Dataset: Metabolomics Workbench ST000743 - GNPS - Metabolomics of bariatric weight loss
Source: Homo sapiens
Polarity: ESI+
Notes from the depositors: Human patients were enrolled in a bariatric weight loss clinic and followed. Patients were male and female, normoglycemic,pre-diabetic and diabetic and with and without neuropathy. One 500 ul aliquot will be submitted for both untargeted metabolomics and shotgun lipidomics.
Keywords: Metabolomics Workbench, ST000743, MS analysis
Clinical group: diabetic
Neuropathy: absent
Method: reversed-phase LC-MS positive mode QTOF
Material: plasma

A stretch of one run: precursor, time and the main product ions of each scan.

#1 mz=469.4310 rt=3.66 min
59.063;31
85.103;2
88.114;5
102.132;1
163.147;4
283.177;5
284.182;3
297.138;5
406.359;1
406.383;6
409.256;5
409.362;3
416.354;5
416.390;4
428.310;6
433.329;8
433.393;3
433.423;1
434.423;1
452.390;10
452.422;4
469.438;100

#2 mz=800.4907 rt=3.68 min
59.063;3
113.135;1
149.023;4
150.025;2
151.023;1
167.033;1
168.036;1
261.145;1
261.160;1
279.152;1
280.159;1
391.283;12
392.286;16
392.303;4
393.292;13
409.315;3
410.289;1
410.362;1
414.277;1
691.446;1
756.209;1
764.528;2
782.518;1
782.583;1
783.516;1
800.500;100

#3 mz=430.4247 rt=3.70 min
71.087;3
109.104;2
121.099;2
149.134;2
157.125;2
163.147;4
167.139;2
177.163;2
181.156;3
213.187;3
219.209;3
223.204;2
233.222;3
255.232;3
265.255;3
283.259;5
293.280;2
297.276;4
339.322;5
359.365;15
377.342;2
377.378;33
395.385;100
413.362;6
413.397;3
430.426;16

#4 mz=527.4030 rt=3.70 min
57.072;1
59.062;1
89.061;6
131.068;1
133.085;7
175.097;1
177.109;3
195.122;1
221.137;3
221.156;1
255.226;1
273.242;1
333.784;1
341.347;4
384.227;2
384.273;1
392.747;4
397.240;1
492.368;1
503.295;2
509.375;1
510.360;4
510.395;2
518.889;33
519.369;4
525.717;2
525.752;1
527.401;100

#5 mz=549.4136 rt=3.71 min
59.062;2
133.088;13
155.096;5
157.099;4
160.988;4
177.117;11
204.982;15
252.201;5
279.228;7
280.240;7
317.099;38
335.126;7
353.234;4
368.337;4
377.098;4
377.112;9
385.378;6
406.239;6
489.249;100
495.402;5
514.446;32
531.448;48
532.263;21
532.393;5
532.436;56
540.902;21
540.932;2
547.685;7

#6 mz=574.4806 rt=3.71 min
95.087;3
149.022;16
205.086;12
277.217;17
279.158;47
279.232;19
296.194;2
296.232;3
301.212;3
302.212;2
373.305;4
473.349;4
521.427;5
521.449;2
539.446;16
556.484;2
557.452;100

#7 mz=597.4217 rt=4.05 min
219.175;1
245.225;1
264.239;1
279.234;1
281.247;1
299.256;1
317.180;3
317.203;1
319.190;2
516.481;2
526.452;1
526.473;1
534.495;1
544.482;6
556.417;1
561.468;1
562.491;24
579.493;1
580.496;11
595.517;1
597.429;100

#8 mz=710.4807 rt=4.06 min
59.062;2
74.098;2
132.133;1
184.068;2
432.233;3
537.036;6
599.051;2
607.304;1
612.411;2
625.413;14
625.440;8
647.486;3
650.132;3
650.373;3
666.398;3
666.421;11
675.533;1
675.593;2
692.457;3
693.362;15
693.410;4
693.520;1
693.561;3
710.479;100

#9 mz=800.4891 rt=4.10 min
59.063;3
113.134;1
149.022;3
150.025;1
167.034;1
168.038;1
184.083;1
261.145;1
279.161;2
391.285;7
392.287;15
393.276;1
393.293;6
408.316;1
409.289;1
410.281;1
410.324;1
413.265;2
782.577;1
800.489;100

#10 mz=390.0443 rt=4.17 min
72.090;5
101.058;4
111.048;11
112.048;7
112.091;14
123.083;6
129.056;40
130.055;9
131.056;10
133.064;4
147.064;20
148.069;2
149.023;16
149.070;2
167.037;2
237.213;5
260.189;19
261.189;23
355.281;10
355.292;12
355.319;27
372.311;7
372.325;3
373.320;100

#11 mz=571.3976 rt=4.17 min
59.066;2
121.103;1
165.127;1
181.079;2
237.234;1
255.229;3
256.248;1
282.258;1
301.146;1
377.343;1
383.329;3
413.271;5
467.234;1
489.422;1
489.471;1
490.471;21
500.440;1
500.466;1
508.484;4
518.455;6
518.472;9
536.467;12
536.490;6
553.463;3
554.488;24
571.405;100

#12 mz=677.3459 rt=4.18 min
59.063;6
319.204;1
413.253;1
579.537;9
616.179;2
617.179;3
617.210;1
617.383;3
617.398;1
617.419;1
617.445;5
619.293;1
619.403;3
677.345;100

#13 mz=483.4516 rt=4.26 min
59.063;23
88.108;1
149.129;1
169.993;1
177.106;1
183.212;1
227.197;2
257.006;2
270.246;2
397.283;6
423.139;2
423.255;2
423.332;2
427.276;1
433.395;2
441.290;2
442.298;18
442.322;3
447.417;4
448.407;2
448.423;2
465.275;2
465.334;9
465.430;4
465.445;4
466.414;3
466.447;9
483.448;100

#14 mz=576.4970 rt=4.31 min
279.231;35
375.324;2
447.347;3
523.450;6
541.460;17
559.472;100
576.494;75

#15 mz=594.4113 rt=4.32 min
119.085;26
245.230;3
263.233;3
279.236;20
281.244;2
307.248;2
387.360;2
405.370;6
439.275;3
443.308;5
457.010;3
457.299;3
459.380;4
476.219;5
487.060;2
513.463;11
523.454;21
541.461;57
559.470;67
576.495;3
577.386;100
577.484;41
594.411;78

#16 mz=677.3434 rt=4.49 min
59.064;5
184.071;6
184.080;3
185.070;1
186.073;2
226.217;1
304.294;4
304.312;1
305.300;2
319.194;3
321.308;3
322.321;9
323.318;3
338.342;39
339.345;57
340.344;17
340.363;9
399.292;2
544.150;3
579.525;16
616.159;2
617.180;24
617.356;5
617.442;20
619.429;2
636.393;4
660.410;5
677.350;100

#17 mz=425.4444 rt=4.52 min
59.063;2
88.078;12
88.113;100
149.021;3
155.079;5
172.984;4
239.142;4
407.320;7
425.448;36

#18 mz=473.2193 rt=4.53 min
117.011;2
147.021;15
147.118;4
159.022;2
165.032;7
210.993;5
229.004;7
305.035;7
361.098;18
417.159;100
473.221;46

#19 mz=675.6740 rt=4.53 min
184.074;37
185.076;9
186.080;4
303.304;4
321.318;10
338.342;100
615.441;2
658.563;3
675.673;32

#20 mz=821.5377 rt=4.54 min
184.072;14
219.171;23
350.171;58
350.201;3
384.146;12
385.155;7
393.304;5
430.246;8
568.335;35
568.361;6
602.325;14
730.426;4
786.508;100
786.564;4
804.480;4
804.516;9
804.542;10

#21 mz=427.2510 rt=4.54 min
59.063;2
71.088;1
88.115;5
105.028;2
107.085;1
111.049;3
118.996;1
129.057;1
149.022;1
164.985;10
179.001;20
180.981;4
184.076;2
192.982;1
195.003;6
247.061;9
247.084;1
261.079;4
261.093;1
267.265;1
366.962;1
383.174;4
392.366;1
409.378;5
410.361;2
410.408;9
427.249;100

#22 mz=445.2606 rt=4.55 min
59.065;3
111.046;7
121.100;2
164.986;3
174.145;7
179.000;18
180.983;2
185.121;6
217.115;2
247.062;3
263.058;3
268.274;3
302.143;4
312.287;4
312.303;6
333.096;3
384.962;3
385.354;4
392.355;3
410.353;2
410.368;7
427.248;100
427.289;3
427.325;5
427.355;3
428.379;23
428.399;7
429.100;4

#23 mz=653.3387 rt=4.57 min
59.060;3
181.138;4
219.177;4
391.105;5
413.242;3
413.263;3
489.320;6
526.456;12
526.472;11
543.470;3
543.492;8
544.454;3
544.477;7
561.480;6
571.358;5
591.129;7
593.246;5
597.133;7
600.492;3
609.226;7
618.529;10
622.292;3
622.310;16
636.232;7
636.396;8
636.505;8
636.547;14
653.338;100

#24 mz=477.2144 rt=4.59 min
59.064;2
159.080;2
213.163;4
215.142;8
223.051;14
243.174;3
271.205;17
279.114;25
305.032;12
335.176;52
361.096;34
417.159;100
477.215;10

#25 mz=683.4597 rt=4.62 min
336.180;2
454.126;2
455.127;2
509.183;2
510.187;9
511.193;12
566.252;5
567.251;16
621.313;3
622.310;19
623.317;100
683.463;22

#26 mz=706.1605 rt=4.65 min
86.071;100
86.097;12
184.076;7
224.067;7
269.002;6
343.016;7
344.029;6
355.084;9
356.072;7
357.070;20
358.068;12
371.103;5
372.108;9
373.098;27
375.097;5
429.092;9
431.062;5
433.081;16
621.281;6
621.311;22
643.302;37
645.327;5
646.293;32
646.322;29
671.170;13
671.402;7
689.423;15
689.522;5

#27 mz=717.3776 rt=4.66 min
97.077;26
124.999;1
184.073;57
555.523;3
621.315;3
622.290;2
659.243;1
659.271;2
681.513;2
699.518;1
717.376;100

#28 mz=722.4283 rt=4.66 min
102.128;28
509.184;8
565.247;7
621.309;100
722.422;81

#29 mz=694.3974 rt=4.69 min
74.098;11
184.073;1
579.529;16
621.314;4
692.182;1
694.399;100

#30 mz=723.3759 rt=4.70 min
102.129;26
103.089;2
103.132;5
509.184;2
510.192;5
566.251;5
621.307;22
622.313;100
